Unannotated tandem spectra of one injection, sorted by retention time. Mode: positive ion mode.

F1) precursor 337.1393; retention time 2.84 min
mz,intensity
259.1079,1
263.1035,2
277.1187,5
291.1345,3
301.1189,1
305.1146,8
305.1505,4
319.1302,10
319.1665,5
337.1412,100

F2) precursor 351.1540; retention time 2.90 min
mz,intensity
229.0454,1
290.1375,1
291.1327,1
305.1494,1
319.1277,3
332.1502,2
333.1094,2
333.1453,3
351.1558,100

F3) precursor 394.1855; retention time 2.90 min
mz,intensity
162.8746,2
335.1256,4
335.1622,2
349.1403,3
349.1798,2
363.1200,5
363.1543,5
377.1343,6
377.1722,7
394.1805,100

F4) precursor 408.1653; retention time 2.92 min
mz,intensity
74.9814,6
119.0270,8
153.1186,6
271.8369,8
298.8751,7
303.1306,7
364.1819,7
377.1348,15
391.1888,13
408.1664,100

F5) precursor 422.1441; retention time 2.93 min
mz,intensity
129.8975,20
133.0927,21
134.9506,22
254.2711,21
390.1590,25
391.1546,39
401.3344,20
402.1356,22
405.1662,100
416.7381,22

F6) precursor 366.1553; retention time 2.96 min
mz,intensity
306.1368,4
320.1496,5
333.1470,6
334.1300,7
334.1635,6
347.1609,5
348.1078,5
348.1414,11
348.1818,8
366.1574,100

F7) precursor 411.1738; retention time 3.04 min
mz,intensity
348.1482,3
352.1395,5
352.1776,4
366.1587,4
380.1356,3
380.1741,3
393.1646,5
394.1521,4
394.1903,10
411.1725,100

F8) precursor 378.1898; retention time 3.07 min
mz,intensity
52.0167,1
58.9555,1
82.0926,1
95.0283,1
138.0127,1
160.8341,1
181.2291,1
289.7306,1
372.0937,1
378.1909,100

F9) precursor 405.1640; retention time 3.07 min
mz,intensity
345.1104,3
345.1461,2
359.1228,3
359.1604,3
373.1012,3
373.1405,8
373.1774,2
387.1183,4
387.1566,8
405.1663,100

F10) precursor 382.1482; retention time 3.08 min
mz,intensity
321.1473,42
331.1326,35
335.1633,25
349.1415,69
349.1768,29
363.1188,24
363.1572,100
363.1949,28
364.1386,19
364.1747,27

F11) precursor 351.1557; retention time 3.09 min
mz,intensity
79.8764,1
179.8972,1
184.9852,1
187.2213,1
290.1465,1
290.1750,1
291.1371,1
319.1332,3
333.1428,3
351.1574,100

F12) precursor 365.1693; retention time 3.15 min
mz,intensity
305.1136,2
305.1498,1
319.1301,1
319.1677,1
333.1086,2
333.1456,3
337.1420,1
347.1234,2
347.1615,4
365.1721,100

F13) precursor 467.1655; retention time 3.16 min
mz,intensity
51.9111,67
388.1412,51
406.1551,52
417.1312,44
434.1482,69
435.1406,59
448.1629,72
448.1939,100
449.1566,80
449.2011,43

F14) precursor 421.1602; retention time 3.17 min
mz,intensity
161.9948,36
215.2038,35
222.9517,39
244.9093,37
292.3593,35
359.1146,34
361.1396,48
375.1566,77
389.1372,100
403.1541,98

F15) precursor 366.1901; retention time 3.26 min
mz,intensity
292.1534,1
302.1382,1
320.1119,1
320.1839,1
334.0921,1
334.1290,1
334.1668,1
348.1396,1
348.1841,2
366.1906,100

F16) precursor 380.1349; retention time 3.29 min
mz,intensity
59.0842,100
60.9969,79
90.0583,70
98.0097,83
112.0862,87
354.4270,86
357.8243,76

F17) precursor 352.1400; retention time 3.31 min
mz,intensity
88.0510,7
198.9308,7
271.2213,9
320.1132,20
320.1505,16
334.1289,12
334.1670,16
352.1430,100

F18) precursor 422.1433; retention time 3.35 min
mz,intensity
345.1443,35
349.1391,31
363.1189,39
363.1564,36
373.1393,35
377.1338,26
391.1119,40
391.1508,100
405.1290,30
405.1708,69

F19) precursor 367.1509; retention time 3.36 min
mz,intensity
321.1422,7
323.1082,7
334.1288,7
334.1676,10
335.1223,8
335.1594,15
339.9786,5
349.1401,14
349.1758,19
367.1501,100

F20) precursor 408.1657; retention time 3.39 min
mz,intensity
331.1278,27
335.1223,30
349.1394,72
359.1229,37
363.1560,35
373.1442,22
377.1360,100
377.1729,51
391.1510,96
391.1907,24

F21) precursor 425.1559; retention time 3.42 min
mz,intensity
348.1432,31
352.1734,39
380.1731,48
393.1684,51
394.1499,42
394.1889,48
407.1847,48
407.2265,37
408.1639,60
408.2072,100

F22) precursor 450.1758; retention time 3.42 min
mz,intensity
61.0219,80
68.9520,84
75.9418,87
76.9342,83
80.0043,97
136.9468,100
267.0971,93
421.7855,85

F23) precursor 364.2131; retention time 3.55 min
mz,intensity
332.1102,1
332.1495,1
346.1273,1
346.1650,1
346.2004,1
364.2115,100

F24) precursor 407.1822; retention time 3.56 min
mz,intensity
334.1312,28
348.1021,38
348.1449,36
358.1297,39
362.1242,38
362.1617,28
376.1024,32
376.1431,100
390.1536,91
390.1961,76

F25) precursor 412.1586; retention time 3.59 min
mz,intensity
63.0854,50
145.8880,53
249.1132,83
266.9526,49
284.9245,49
338.1589,55
345.6809,56
380.1309,100
394.1430,58
394.1841,96

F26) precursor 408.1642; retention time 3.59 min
mz,intensity
317.1110,23
331.1278,23
335.1230,34
349.1404,50
359.1234,46
363.1570,35
377.1348,100
377.1731,34
391.1501,82
391.1895,43

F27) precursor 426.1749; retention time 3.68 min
mz,intensity
50.0340,57
123.8589,84
155.8658,68
158.0732,55
166.1973,56
188.9448,57
230.1194,64
243.3030,56
352.1765,100
408.2015,87

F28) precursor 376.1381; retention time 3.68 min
mz,intensity
303.0975,22
303.1349,31
317.1209,49
317.1452,49
331.1270,39
345.1090,63
345.1462,92
349.1400,25
359.1238,63
359.1616,100

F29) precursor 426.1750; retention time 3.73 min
mz,intensity
70.0231,99
95.1283,75
104.9047,76
158.0705,87
300.9313,90
352.1754,97
408.2023,100

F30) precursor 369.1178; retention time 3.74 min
mz,intensity
292.1181,76
296.1500,56
310.1291,89
310.1663,39
320.1091,68
324.1436,55
338.1256,79
338.1578,85
352.1390,58
352.1795,100

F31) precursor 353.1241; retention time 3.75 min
mz,intensity
262.1071,32
276.1215,36
294.1353,55
304.1190,48
322.1303,100
322.1675,49
336.1084,33
336.1465,81
336.1828,57
336.2195,35

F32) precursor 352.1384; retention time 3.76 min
mz,intensity
274.1070,8
288.1240,8
292.1185,13
306.1347,8
320.1146,20
320.1505,16
334.1323,19
334.1663,19
334.2022,9
352.1402,100

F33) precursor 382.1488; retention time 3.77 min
mz,intensity
87.9106,52
154.1194,51
163.1716,52
204.2527,55
214.1436,54
333.7146,54
349.1762,74
350.1252,100
364.1370,86
364.1756,63

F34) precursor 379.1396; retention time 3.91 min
mz,intensity
301.1127,6
305.1119,6
319.1272,17
329.1162,6
333.1421,12
347.1227,23
347.1594,17
361.1374,16
361.1767,13
379.1447,100

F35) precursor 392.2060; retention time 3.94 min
mz,intensity
314.1757,1
332.1871,1
346.2014,2
360.1091,1
360.1449,2
360.1841,2
374.1245,1
374.1611,1
374.1984,2
392.2064,100

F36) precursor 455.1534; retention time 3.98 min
mz,intensity
126.8641,18
128.9885,20
137.1837,16
228.9519,17
278.9418,16
313.1049,17
329.2266,20
396.1772,48
430.4914,19
455.1525,100

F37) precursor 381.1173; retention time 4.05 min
mz,intensity
61.9146,52
139.8561,51
140.8968,50
309.1404,53
309.8997,47
333.1378,49
349.1798,93
364.1396,100
364.1778,61
364.2166,74

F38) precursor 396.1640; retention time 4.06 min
mz,intensity
53.9706,40
55.9951,42
70.9690,50
89.9172,53
253.1235,71
337.1382,83
347.1222,50
365.1357,95
365.1729,100
379.1871,89

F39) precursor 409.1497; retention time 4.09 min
mz,intensity
317.1090,10
331.1252,12
349.1381,23
359.1218,15
363.1534,14
377.1344,44
377.1724,23
391.1503,22
391.1900,18
409.1523,100

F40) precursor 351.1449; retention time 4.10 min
mz,intensity
154.0497,55
274.1052,30
292.1160,74
292.1544,33
306.1330,44
320.1121,75
320.1488,100
334.1277,62
334.1646,81
334.2012,50

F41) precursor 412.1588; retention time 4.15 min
mz,intensity
57.0891,87
75.0069,84
117.8954,91
207.1539,91
230.0523,83
235.7871,83
255.8451,90
318.1565,87
324.8249,100
329.7677,96

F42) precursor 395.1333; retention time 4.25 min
mz,intensity
303.1350,23
321.1446,34
335.1267,29
335.1608,32
345.1447,22
349.1400,30
363.1199,43
363.1566,100
377.1310,28
377.1734,54

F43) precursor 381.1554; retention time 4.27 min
mz,intensity
63.9486,12
94.8854,15
100.9359,13
109.8783,12
130.0005,12
213.8452,12
232.7423,16
327.2078,13
349.1746,19
381.1515,100

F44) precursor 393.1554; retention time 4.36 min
mz,intensity
315.1289,26
319.1284,26
329.1439,15
333.1443,55
343.1294,24
347.1589,24
361.1407,100
361.1777,50
375.1552,60
375.1941,24

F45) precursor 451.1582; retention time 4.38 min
mz,intensity
50.0233,3
50.0274,4
373.1373,4
391.1501,6
391.1868,3
419.1331,6
419.1854,8
433.1547,4
433.1981,4
451.1640,100

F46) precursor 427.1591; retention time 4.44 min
mz,intensity
93.9894,88
118.9181,85
132.9801,90
152.0258,100
186.0266,90
220.2181,88
298.1419,88
315.2268,88
329.0670,87
407.0392,84

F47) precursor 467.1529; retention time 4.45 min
mz,intensity
51.9055,8
232.0947,4
361.1309,5
389.1301,7
389.1725,6
417.1258,7
435.1773,9
449.1454,6
449.1934,10
467.1485,100

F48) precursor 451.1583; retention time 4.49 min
mz,intensity
50.0276,3
92.8762,2
150.8816,2
377.1355,2
391.1531,4
419.1442,5
419.1894,7
433.1570,3
433.1975,4
451.1647,100

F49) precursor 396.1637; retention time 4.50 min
mz,intensity
80.8816,48
116.9413,46
123.1396,51
213.1590,52
263.0923,46
320.9958,45
337.1406,100
340.2900,47
365.1408,53
379.1479,88

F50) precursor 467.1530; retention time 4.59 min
mz,intensity
51.9057,6
329.1039,4
375.1544,6
407.1448,4
423.1652,5
435.1334,4
435.1781,9
449.1547,6
449.1953,5
467.1473,100

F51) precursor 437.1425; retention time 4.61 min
mz,intensity
303.1372,2
377.1224,2
377.1727,2
391.1382,2
393.1535,1
405.1639,4
419.1356,1
419.1794,2
419.2217,2
437.1373,100

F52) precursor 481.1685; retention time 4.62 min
mz,intensity
375.1508,5
389.1352,5
407.1454,6
421.1618,8
431.1433,5
449.1486,11
449.1964,7
463.1671,7
463.2143,5
481.1718,100

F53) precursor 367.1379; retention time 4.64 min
mz,intensity
84.1032,35
279.1711,33
292.1170,51
293.1167,52
307.1316,94
307.1671,49
316.8488,34
321.1511,50
335.1250,78
335.1634,100

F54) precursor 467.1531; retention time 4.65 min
mz,intensity
51.9059,86
243.1021,54
375.1613,63
389.1309,89
389.1727,60
407.1428,81
417.1667,81
421.1622,61
435.1731,100
449.1523,78

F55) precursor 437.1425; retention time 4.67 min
mz,intensity
219.1151,1
311.1303,1
375.1397,2
377.1299,2
377.1728,2
405.1679,4
405.2056,1
417.8925,1
419.1786,2
437.1380,100

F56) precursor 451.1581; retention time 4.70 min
mz,intensity
332.7220,1
359.1629,1
389.1579,2
391.1482,3
407.1292,2
407.1710,2
419.1367,3
419.1834,5
433.1549,3
451.1609,100

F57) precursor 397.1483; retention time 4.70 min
mz,intensity
71.9530,36
126.9940,36
169.8913,36
181.2182,38
274.0005,45
277.1096,41
319.1192,40
337.1403,100
365.1383,85
384.0026,99

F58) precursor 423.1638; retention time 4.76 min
mz,intensity
257.1167,27
317.1425,28
327.1207,31
345.1373,35
349.1369,38
363.1549,60
373.1352,36
391.1495,100
391.1945,30
405.1647,46

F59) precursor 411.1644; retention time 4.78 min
mz,intensity
243.2201,9
259.0983,13
287.1279,7
319.1301,12
337.1397,12
351.1562,19
379.1511,23
393.1674,13
402.6516,8
411.1599,100

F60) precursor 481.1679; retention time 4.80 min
mz,intensity
389.1341,6
407.1844,3
421.1603,6
421.2043,3
431.1478,4
449.1523,6
449.2016,7
453.1873,3
463.1653,5
481.1702,100

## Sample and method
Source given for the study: environmental samples
Mass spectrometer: Q Exactive
Sample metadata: setting: Station M, Pacific, deep water (>500 m); material: deep seawater dissolved organic matter
Project: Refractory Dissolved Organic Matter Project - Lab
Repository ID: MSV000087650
